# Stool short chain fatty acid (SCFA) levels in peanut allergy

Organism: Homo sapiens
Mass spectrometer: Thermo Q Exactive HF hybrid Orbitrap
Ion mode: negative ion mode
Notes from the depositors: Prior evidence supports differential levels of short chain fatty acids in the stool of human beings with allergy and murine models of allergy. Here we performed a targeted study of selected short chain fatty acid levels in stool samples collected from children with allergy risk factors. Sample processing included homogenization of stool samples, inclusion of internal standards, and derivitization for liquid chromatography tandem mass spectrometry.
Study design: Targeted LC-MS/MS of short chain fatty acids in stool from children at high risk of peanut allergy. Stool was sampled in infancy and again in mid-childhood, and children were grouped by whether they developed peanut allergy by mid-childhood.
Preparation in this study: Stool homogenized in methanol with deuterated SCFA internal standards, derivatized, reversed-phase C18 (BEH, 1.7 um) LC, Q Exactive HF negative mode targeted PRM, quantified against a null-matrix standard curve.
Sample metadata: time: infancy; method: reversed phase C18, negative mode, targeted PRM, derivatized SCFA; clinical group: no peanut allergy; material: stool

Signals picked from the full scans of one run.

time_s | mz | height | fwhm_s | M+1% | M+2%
372 | 172.8296 | 1.4e4 | 29 | - | -
372 | 370.8868 | 5.3e3 | 4 | - | -
372 | 353.8569 | 7.4e3 | 9 | - | -
372 | 238.0831 | 7.4e3 | 2 | - | -
372 | 187.8938 | 5.5e3 | 11 | - | -
372 | 253.8269 | 5.4e3 | 4 | - | -
373 | 221.8423 | 8.3e3 | 37 | - | -
373 | 279.0738 | 7.0e3 | 3 | - | -
373 | 191.0193 | 6.7e3 | 13 | - | -
373 | 258.8192 | 5.4e3 | 2 | - | -
373 | 179.8917 | 6.3e3 | 13 | - | -
373 | 199.0020 | 5.3e3 | 3 | - | -
373 | 327.8597 | 6.4e3 | 26 | - | -
373 | 341.9060 | 5.4e3 | 5 | - | -
373 | 256.8221 | 5.3e3 | 2 | - | -
373 | 267.8872 | 6.3e3 | 34 | - | -
373 | 254.8923 | 5.9e3 | 18 | - | -
373 | 317.9454 | 5.8e3 | 7 | - | -
373 | 198.8849 | 5.7e3 | 5 | - | -
373 | 174.8285 | 5.4e3 | 3 | - | -
373 | 257.9192 | 5.2e3 | 2 | - | -
374 | 197.9398 | 5.6e3 | 15 | - | -
374 | 211.0031 | 6.7e3 | 29 | - | -
374 | 212.9975 | 5.2e3 | 5 | - | -
375 | 349.1351 | 8.2e3 | 4 | - | -
375 | 362.9415 | 6.9e3 | 31 | - | -
375 | 273.9236 | 5.7e3 | 4 | - | -
376 | 309.0845 | 1.3e4 | 3 | - | -
376 | 170.8702 | 5.4e3 | 15 | - | -
377 | 295.6094 | 1.6e4 | 5 | - | -
377 | 160.9820 | 6.0e3 | 24 | - | -
377 | 324.1205 | 2.2e4 | 3 | - | -
377 | 396.0509 | 1.3e4 | 3 | - | -
377 | 298.1047 | 7.6e3 | 3 | - | -
377 | 392.1083 | 5.5e3 | 3 | - | -
377 | 257.9192 | 5.2e3 | 4 | - | -
377 | 375.0057 | 2.1e4 | 3 | - | -
377 | 346.1024 | 1.7e4 | 3 | - | -
377 | 279.1120 | 8.6e3 | 3 | - | -
377 | 182.8961 | 5.2e3 | 13 | - | -
